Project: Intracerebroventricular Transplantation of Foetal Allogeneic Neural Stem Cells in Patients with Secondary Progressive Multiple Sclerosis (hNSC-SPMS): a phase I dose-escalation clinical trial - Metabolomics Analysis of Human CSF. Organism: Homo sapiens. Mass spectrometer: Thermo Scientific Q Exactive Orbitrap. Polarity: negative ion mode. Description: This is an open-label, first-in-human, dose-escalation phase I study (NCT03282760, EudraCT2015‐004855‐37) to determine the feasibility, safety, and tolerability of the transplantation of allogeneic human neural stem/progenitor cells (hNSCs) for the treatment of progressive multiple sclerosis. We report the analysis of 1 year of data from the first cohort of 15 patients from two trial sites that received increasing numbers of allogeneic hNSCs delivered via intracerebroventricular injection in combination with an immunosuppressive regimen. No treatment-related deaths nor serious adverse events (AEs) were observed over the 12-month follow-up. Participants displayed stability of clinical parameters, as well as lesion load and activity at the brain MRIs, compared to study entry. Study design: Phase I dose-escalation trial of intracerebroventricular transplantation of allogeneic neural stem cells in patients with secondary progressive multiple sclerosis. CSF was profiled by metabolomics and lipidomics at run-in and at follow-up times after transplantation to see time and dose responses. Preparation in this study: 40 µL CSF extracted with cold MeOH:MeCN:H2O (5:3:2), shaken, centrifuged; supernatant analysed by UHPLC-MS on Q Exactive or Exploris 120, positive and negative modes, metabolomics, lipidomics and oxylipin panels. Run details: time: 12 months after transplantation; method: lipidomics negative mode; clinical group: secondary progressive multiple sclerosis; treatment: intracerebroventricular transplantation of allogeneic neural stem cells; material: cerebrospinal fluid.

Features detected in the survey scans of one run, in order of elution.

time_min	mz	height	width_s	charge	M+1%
1.18	165.0852	9.7e3	5	-	-
1.19	151.0866	5.8e4	19	-	-
1.19	211.1084	5.4e4	111	-	-
1.19	243.1250	2.3e4	8	-	-
1.19	199.1083	1.9e4	60	-	-
1.19	139.0501	1.7e4	12	-	-
1.19	292.1667	1.4e4	10	-	-
1.19	184.1167	1.2e4	6	-	-
1.19	206.9057	1.2e4	4	-	-
1.19	129.0544	1.1e4	2	-	-
1.19	173.0922	9.5e3	8	-	-
1.19	175.1333	8.9e3	4	-	-
1.19	168.0658	2.0e4	54	-	-
1.19	177.9675	1.4e4	16	-	-
1.19	241.1193	1.3e4	6	-	-
1.19	183.1021	1.3e4	17	-	-
1.19	302.1618	1.3e4	3	-	-
1.19	235.1094	1.3e4	3	-	-
1.19	237.9919	1.1e4	4	-	-
1.20	158.9381	3.8e4	92	-	-
1.20	245.1509	1.8e4	7	-	-
1.20	247.1195	1.7e4	7	-	-
1.20	208.0970	1.7e4	5	-	-
1.20	387.0263	1.6e4	8	-	-
1.20	324.1932	1.2e4	2	-	-
1.20	158.1256	1.1e4	3	-	-
1.21	301.0056	3.2e4	14	-	-
1.21	184.0095	1.5e4	17	-	-
1.21	329.0211	1.5e4	7	-	-
1.21	184.1081	1.4e4	8	-	-
1.21	134.0712	9.7e3	8	-	-
1.22	524.1356	1.8e4	10	-	-
1.22	289.1667	1.5e4	4	-	-
1.22	498.0933	1.3e4	3	-	-
1.22	372.0661	1.1e4	8	-	-
1.22	187.1330	8.7e3	5	-	-
1.23	153.1022	9.0e4	12	-	-
1.23	172.0970	3.3e4	96	-	-
1.23	174.9537	1.7e4	9	-	-
1.23	264.1716	1.7e4	4	-	-
1.23	248.5808	1.2e4	4	-	-
1.24	150.0662	7.7e4	2	-	-
1.24	266.1509	2.1e4	3	-	-
1.24	201.3220	1.9e4	5	-	-
1.24	251.1399	1.4e4	5	-	-
1.24	273.1360	1.4e4	3	-	-
1.24	257.2393	1.2e4	3	-	-
1.24	158.0712	9.3e3	5	-	-
1.24	399.0401	9.1e3	2	-	-
1.24	277.1666	1.7e4	4	-	-
1.24	308.1981	1.3e4	4	-	-
1.25	200.7267	1.5e4	4	-	-
1.25	200.1731	1.4e4	8	-	-
1.25	185.0821	9.0e3	8	-	-
1.26	498.1706	1.2e4	4	-	-
1.26	198.9051	1.2e4	4	-	-
1.26	239.6707	1.1e4	2	-	-
1.26	214.0978	1.0e4	3	-	-
1.26	448.0643	7.9e3	3	-	-
1.26	215.0093	2.5e4	59	-	-
1.26	360.0165	1.6e4	7	-	-
1.26	240.4470	1.5e4	3	-	-
1.26	433.1400	1.4e4	4	-	-
1.26	231.1134	1.2e4	2	-	-
1.26	197.1538	1.1e4	6	-	-
1.27	174.1127	2.4e4	58	-	-
1.27	236.1043	1.8e4	8	-	-
1.27	216.1233	1.6e4	10	-	-
1.27	223.1330	1.6e4	8	-	-
1.27	240.8701	1.4e4	5	-	-
1.27	218.1290	1.1e4	5	-	-
1.28	150.0662	9.0e4	2	-	-
1.28	248.0794	5.1e4	14	-	-
1.28	201.0614	2.5e4	19	-	-
1.28	280.1666	1.8e4	8	-	-
1.28	281.1873	1.4e4	6	-	-
1.28	164.0899	8.2e3	2	-	-
1.28	169.0974	5.9e4	9	-	-
1.28	171.0767	1.6e4	47	-	-
1.28	138.0741	8.9e3	8	-	-
1.29	269.0133	2.4e4	12	-	-
1.29	271.2282	1.5e4	4	-	-
1.29	206.9056	1.4e4	3	-	-
1.29	158.0350	1.1e4	7	-	-
1.29	376.9878	1.1e4	3	-	-
1.29	187.1331	8.7e3	4	-	-
1.30	150.0079	5.8e4	14	-	-
1.30	157.1224	6.5e4	59	-	-
1.30	146.9648	6.1e4	10	-	-
1.30	129.0545	1.3e4	9	-	-
1.30	131.0701	8.9e3	2	-	-
1.31	431.1232	2.3e4	12	-	-
1.31	257.1509	2.1e4	42	-	-
1.31	310.1776	1.5e4	7	-	-
1.31	288.1816	1.3e4	7	-	-
1.31	397.9449	1.1e4	5	-	-
1.32	143.0451	5.7e4	3	-	-
1.32	297.2437	2.3e4	36	-	-
1.32	351.0347	1.8e4	2	-	-
1.32	238.9569	1.8e4	9	-	-
